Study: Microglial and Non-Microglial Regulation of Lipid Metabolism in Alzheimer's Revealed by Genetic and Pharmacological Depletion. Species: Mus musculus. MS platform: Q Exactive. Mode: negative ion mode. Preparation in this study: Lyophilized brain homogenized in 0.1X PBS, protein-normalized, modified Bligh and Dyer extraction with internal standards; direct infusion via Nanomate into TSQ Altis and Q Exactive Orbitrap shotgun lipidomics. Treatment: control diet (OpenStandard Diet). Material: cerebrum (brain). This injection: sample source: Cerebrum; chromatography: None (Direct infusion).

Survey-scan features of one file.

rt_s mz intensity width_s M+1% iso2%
23 608.951 1.8e4 4 - -
23 893.487 1.7e4 2 - -
23 871.531 1.5e4 6 - -
24 776.435 2.7e4 14 - -
25 781.531 2.2e4 14 - -
25 894.941 1.5e4 6 - -
25 722.969 1.3e4 4 - -
25 880.507 1.7e4 9 - -
26 551.953 1.7e4 6 - -
26 734.468 1.5e4 5 - -
27 909.422 2.0e4 5 - -
27 907.530 2.0e4 12 - -
27 782.531 1.6e4 4 - -
27 860.524 1.6e4 7 - -
27 725.257 1.6e4 8 - -
27 900.924 1.6e4 4 - -
27 587.369 1.6e4 6 - -
27 597.448 1.5e4 9 - -
27 880.607 1.3e4 5 - -
27 691.373 2.7e4 6 - -
27 740.939 2.4e4 17 - -
27 759.475 2.2e4 7 - -
27 602.507 2.2e4 25 - -
27 874.605 2.0e4 8 - -
27 958.789 2.0e4 24 - -
27 658.442 2.0e4 10 - -
27 833.927 1.9e4 3 - -
27 868.947 1.7e4 6 - -
27 758.495 1.6e4 12 - -
27 893.618 1.5e4 5 - -
29 841.925 1.9e4 3 - -
29 793.435 1.6e4 5 - -
29 734.468 1.3e4 3 - -
30 821.562 1.4e4 5 - -
30 782.494 1.9e4 3 - -
31 876.427 1.9e4 6 - -
31 644.556 1.6e4 14 - -
31 615.193 1.2e4 4 - -
32 776.555 2.6e4 4 - -
32 678.463 2.4e4 4 - -
32 691.943 1.7e4 8 - -
32 762.999 1.6e4 8 - -
32 819.515 1.4e4 5 - -
32 601.320 2.2e4 37 - -
32 627.451 2.0e4 12 - -
32 659.383 1.7e4 4 - -
32 561.216 1.5e4 8 - -
33 613.090 2.5e4 7 - -
33 940.826 2.0e4 5 - -
33 853.843 1.8e4 4 - -
33 791.937 1.7e4 5 - -
33 770.425 1.2e4 6 - -
33 793.501 1.3e4 6 - -
34 669.456 1.4e4 10 - -
35 926.423 1.6e4 6 - -
35 612.097 1.6e4 17 - -
35 889.558 1.3e4 4 - -
35 835.563 2.4e4 5 - -
35 864.982 1.8e4 7 - -
35 850.927 1.7e4 4 - -
35 798.482 1.5e4 5 - -
36 759.476 2.3e4 5 - -
36 807.547 2.1e4 7 - -
36 603.271 1.8e4 7 - -
36 667.322 1.8e4 7 - -
36 597.448 1.8e4 4 - -
36 892.642 1.8e4 9 - -
36 642.477 1.4e4 4 - -
36 927.933 1.4e4 4 - -
36 745.555 2.0e4 19 - -
36 630.265 2.0e4 8 - -
37 681.354 2.0e4 5 - -
37 780.948 1.6e4 5 - -
37 713.993 2.1e4 28 - -
38 860.523 1.6e4 6 - -
39 587.305 1.6e4 4 - -
40 838.538 2.8e4 22 - -
40 891.922 2.8e4 6 - -
40 678.402 2.7e4 8 - -
40 800.930 2.7e4 18 - -
40 759.977 2.2e4 13 - -
40 600.529 2.1e4 10 - -
40 787.438 2.1e4 10 64 -
40 827.454 2.1e4 8 - -
40 880.506 2.0e4 21 - -
40 611.283 1.9e4 6 - -
40 830.589 1.9e4 16 - -
40 828.510 1.7e4 5 - -
40 768.543 1.6e4 13 - -
40 833.647 1.4e4 8 - -
40 793.435 2.4e4 9 - -
40 784.985 2.4e4 24 - -
40 876.427 2.4e4 4 - -
40 826.431 2.3e4 13 - -
40 676.441 2.3e4 20 - -
40 769.390 2.1e4 16 - -
40 741.941 2.0e4 5 - -
40 762.999 2.0e4 3 - -
40 874.605 1.9e4 8 - -
40 734.468 1.9e4 8 - -
40 798.482 1.8e4 7 - -
40 552.271 1.7e4 27 - -
40 819.514 1.7e4 6 - -
40 587.369 1.7e4 8 - -
40 797.513 1.6e4 10 - -
40 824.958 1.4e4 5 - -
40 695.462 1.4e4 6 - -
41 678.463 2.4e4 9 - -
41 613.090 2.0e4 5 - -
41 864.982 1.7e4 5 - -
41 744.433 1.5e4 4 - -
41 871.531 1.5e4 6 - -
41 986.932 1.4e4 5 - -
41 635.281 1.3e4 6 - -
42 728.510 2.0e4 5 - -
42 876.584 1.9e4 7 - -
42 791.937 1.8e4 3 - -
43 835.564 2.4e4 18 - -
43 785.488 1.5e4 3 - -
44 890.948 2.0e4 5 - -
44 740.940 1.8e4 4 - -
44 934.940 1.8e4 6 - -
44 650.940 1.7e4 4 - -
44 717.524 1.7e4 6 - -
44 862.553 1.6e4 6 - -
44 971.940 1.5e4 4 - -
44 819.532 1.4e4 3 - -
45 859.427 2.0e4 12 - -
45 625.292 1.9e4 27 - -
45 907.531 1.7e4 5 - -
45 813.581 1.6e4 9 - -
45 581.431 2.1e4 5 - -
45 844.604 2.0e4 18 - -
45 684.942 1.8e4 9 - -
45 842.948 1.6e4 16 - -
45 593.407 1.6e4 5 - -
45 792.951 1.5e4 4 - -
46 734.969 1.9e4 10 - -
46 937.937 1.4e4 5 - -
46 677.792 1.3e4 4 - -
46 641.536 1.1e4 4 - -
49 842.525 1.9e4 6 - -
49 800.930 1.5e4 4 - -
49 876.585 1.5e4 9 - -
49 640.946 1.4e4 4 - -
49 774.496 1.4e4 10 - -
49 679.075 1.2e4 9 - -
49 909.423 2.3e4 9 - -
49 996.971 2.0e4 3 - -
49 795.515 1.9e4 20 - -
49 630.265 1.8e4 9 - -
49 665.349 1.8e4 8 - -
49 773.551 1.6e4 5 - -
49 841.926 1.5e4 7 - -
49 958.789 1.5e4 8 - -
49 742.955 1.4e4 7 - -
49 780.948 1.2e4 6 - -
50 891.920 2.5e4 5 - -
50 786.936 2.5e4 9 - -
50 750.934 2.4e4 13 - -
50 650.941 2.1e4 9 - -
50 700.937 1.8e4 12 - -
50 814.594 1.8e4 5 - -
50 734.468 1.7e4 16 - -
50 630.958 1.7e4 5 - -
50 959.420 1.6e4 4 - -
50 641.536 1.5e4 5 - -
50 674.948 1.5e4 5 - -
50 696.478 1.5e4 3 - -
50 627.451 1.4e4 2 - -
50 843.591 1.3e4 5 - -
50 573.328 1.2e4 10 - -
50 858.943 1.1e4 5 - -
50 795.570 1.1e4 5 - -
51 793.435 2.2e4 14 - -
51 982.861 1.5e4 7 - -
51 796.985 1.5e4 4 - -
51 600.529 1.5e4 8 - -
51 817.932 1.4e4 8 - -
51 604.324 1.3e4 5 - -
51 807.547 1.7e4 5 - -
51 871.531 1.5e4 5 - -
51 860.523 1.4e4 14 - -
53 775.529 2.0e4 6 - -
53 796.559 1.7e4 5 - -
53 782.532 1.6e4 7 - -
53 850.927 1.8e4 8 - -
53 681.354 1.7e4 7 - -
53 724.264 1.5e4 13 - -
53 798.482 1.2e4 5 - -
54 601.513 1.9e4 9 - -
54 630.958 1.3e4 3 - -
54 657.532 2.4e4 7 - -
54 678.462 2.4e4 8 - -
54 684.942 1.9e4 17 - -
54 615.193 1.4e4 4 - -
54 992.417 1.4e4 4 - -
55 726.438 2.1e4 9 - -
55 613.300 2.0e4 6 - -
55 725.257 1.7e4 5 - -
55 872.838 1.6e4 8 - -
55 669.456 1.5e4 10 - -
55 854.589 1.5e4 3 - -
55 848.635 1.4e4 7 - -
56 689.386 1.6e4 15 - -
56 617.401 1.3e4 5 - -
56 653.306 2.0e4 13 - -
56 740.940 1.9e4 23 - -
56 817.932 1.6e4 3 - -
57 800.930 2.4e4 5 - -
57 785.489 1.8e4 4 - -
57 758.495 1.2e4 3 - -
58 626.444 1.6e4 5 - -
58 573.328 1.5e4 5 - -
59 828.510 1.4e4 5 - -
59 789.525 1.4e4 6 - -
59 802.956 9.9e3 3 - -
59 787.852 1.5e4 9 - -
59 775.529 1.4e4 8 - -
60 894.941 2.7e4 25 - -
60 807.547 2.5e4 5 - -
60 971.940 2.2e4 20 - -
60 926.424 2.1e4 14 - -
60 842.525 1.7e4 7 - -
60 803.516 1.7e4 6 - -
60 633.324 1.6e4 3 - -
60 792.951 1.4e4 4 - -
60 677.791 1.4e4 13 - -
62 786.936 1.4e4 8 - -
62 588.301 1.9e4 4 - -
62 752.846 1.5e4 5 - -
62 809.429 1.5e4 8 - -
63 780.948 2.8e4 2 - -
63 673.392 2.6e4 12 - -
63 615.521 2.5e4 10 - -
63 861.638 2.5e4 6 - -
63 653.306 2.3e4 3 - -
63 782.532 2.2e4 5 - -
63 630.265 2.2e4 11 - -
63 630.958 2.1e4 5 - -
63 582.281 2.1e4 14 - -
63 957.921 2.0e4 5 - -
63 850.520 2.0e4 9 - -
63 842.544 2.0e4 15 - -
63 876.585 2.0e4 20 - -
63 641.536 2.0e4 3 - -
63 745.556 1.9e4 3 - -
63 819.533 1.9e4 3 - -
63 626.444 1.9e4 7 - -
63 768.543 1.8e4 19 - -
63 944.801 1.8e4 8 - -
63 813.580 1.8e4 7 - -
63 685.515 1.8e4 6 - -
63 892.642 1.7e4 12 - -
63 913.578 1.7e4 11 - -
63 696.478 1.6e4 9 - -
63 797.513 1.6e4 4 - -
63 566.440 1.5e4 6 - -
63 854.588 1.5e4 8 - -
63 679.075 1.5e4 8 - -
63 758.495 1.4e4 5 - -
64 835.563 2.7e4 10 - -
64 575.955 1.9e4 4 - -
65 678.463 2.7e4 7 - -
66 859.426 2.0e4 8 - -
67 838.539 2.3e4 13 - -
67 762.999 2.0e4 8 - -
68 734.969 1.9e4 7 - -
69 767.935 2.4e4 6 - -
69 574.955 2.4e4 14 - -
69 909.926 2.3e4 5 - -
69 620.918 2.0e4 11 - -
69 871.531 1.9e4 8 - -
69 658.948 1.9e4 9 - -
69 601.320 1.8e4 12 - -
69 582.281 1.8e4 7 - -
69 759.977 1.7e4 12 - -
69 874.605 1.6e4 7 - -
69 845.644 1.5e4 7 - -
69 741.940 2.9e4 5 - -
69 724.446 2.4e4 4 - -
69 780.528 2.4e4 9 - -
69 630.958 1.9e4 4 - -
69 787.438 1.8e4 9 95 -
69 656.941 1.5e4 3 - -
70 896.978 2.8e4 5 - -
70 858.468 2.7e4 10 - -
70 850.927 2.6e4 6 - -
70 927.933 2.4e4 6 - -
70 575.955 2.4e4 4 - -
70 710.444 2.3e4 3 - -
70 734.468 2.3e4 6 - -
70 678.402 2.3e4 10 107 -
70 695.462 2.1e4 13 - -
70 880.505 2.1e4 18 - -
70 827.516 2.1e4 6 - -
70 835.487 2.0e4 29 - -
70 976.420 1.9e4 7 - -
70 743.540 1.9e4 6 - -
70 825.452 1.8e4 16 - -
70 700.937 1.8e4 8 - -
70 775.529 1.8e4 6 - -
70 918.945 1.7e4 7 - -
70 724.264 1.6e4 3 - -
70 673.552 1.6e4 11 - -
70 679.076 1.5e4 6 - -
70 789.525 1.5e4 4 - -
70 843.591 1.5e4 7 - -
71 984.813 2.7e4 14 - -
71 610.955 1.5e4 8 - -
71 926.423 2.1e4 8 - -
71 713.993 2.0e4 6 - -
71 595.231 2.0e4 6 - -
71 821.854 2.0e4 20 - -
71 680.361 1.8e4 5 - -
71 665.677 1.1e4 4 - -
72 944.802 1.7e4 4 - -
72 795.515 1.7e4 7 - -
72 585.471 1.6e4 3 - -
72 908.940 1.6e4 8 - -
73 902.931 1.2e4 3 - -
73 696.478 1.2e4 3 - -
75 678.401 1.8e4 3 - -
75 809.429 1.6e4 4 - -
75 924.930 1.1e4 4 - -
75 760.439 1.1e4 4 - -
76 740.940 1.4e4 8 - -
76 857.928 1.0e4 5 - -
76 658.937 1.8e4 7 - -
76 958.789 1.7e4 5 - -
76 993.925 1.6e4 4 - -
76 712.368 1.5e4 6 - -
76 593.406 1.3e4 4 - -
76 677.790 1.2e4 6 - -
77 738.503 2.6e4 5 - -
78 581.512 1.4e4 3 - -
78 835.563 2.7e4 8 - -
78 759.977 2.0e4 7 - -
78 786.936 1.9e4 7 - -
78 700.497 1.7e4 13 - -
78 695.461 1.6e4 6 - -
78 630.958 1.6e4 8 - -
78 827.516 1.4e4 4 - -
78 704.958 1.3e4 8 - -
78 696.478 1.1e4 4 - -
79 795.515 2.1e4 7 - -
79 734.468 1.7e4 6 - -
79 688.390 1.5e4 4 - -
79 615.521 1.3e4 5 - -
79 733.289 1.2e4 6 - -
80 850.521 1.6e4 8 - -
80 845.644 1.2e4 8 - -
80 840.952 1.2e4 5 - -
80 774.935 1.8e4 5 - -
80 658.442 1.5e4 9 - -
80 682.474 1.3e4 5 - -
80 781.531 1.2e4 5 - -
81 795.570 1.2e4 6 - -
81 638.293 1.5e4 5 - -
81 769.390 1.4e4 3 - -
81 674.374 1.2e4 7 - -
81 993.924 1.0e4 4 - -
82 678.462 2.4e4 12 - -
82 786.390 1.9e4 8 - -
82 860.542 1.4e4 6 - -
82 724.264 1.4e4 6 - -
82 821.543 1.5e4 5 - -
82 573.328 1.4e4 4 - -
82 759.433 1.3e4 5 - -
82 977.784 1.2e4 4 - -
83 723.514 1.7e4 12 - -
84 551.953 1.8e4 4 - -
85 600.944 2.0e4 5 - -
85 601.320 1.6e4 3 - -
85 696.477 1.2e4 3 - -
86 653.306 1.8e4 16 - -
86 876.620 2.3e4 9 - -
86 872.838 1.8e4 14 - -
87 868.559 2.4e4 5 - -
87 827.561 2.3e4 5 - -
87 645.910 2.1e4 7 - -
87 728.510 2.1e4 9 - -
87 920.940 1.9e4 8 - -
87 740.008 1.8e4 4 - -
87 752.009 1.8e4 4 - -
88 784.985 2.5e4 6 122 -
88 581.513 2.3e4 7 - -
88 691.501 2.2e4 9 - -
88 633.323 2.8e4 8 - -
88 796.985 2.7e4 12 - -
88 594.238 2.3e4 12 - -
88 738.958 2.3e4 15 - -
88 847.529 2.2e4 4 - -
88 768.543 2.1e4 5 - -
88 835.403 2.0e4 5 - -
89 850.520 2.8e4 8 - -
89 658.442 2.8e4 4 - -
89 954.839 2.7e4 9 - -
89 588.301 2.6e4 6 - -
89 888.478 2.1e4 12 - -
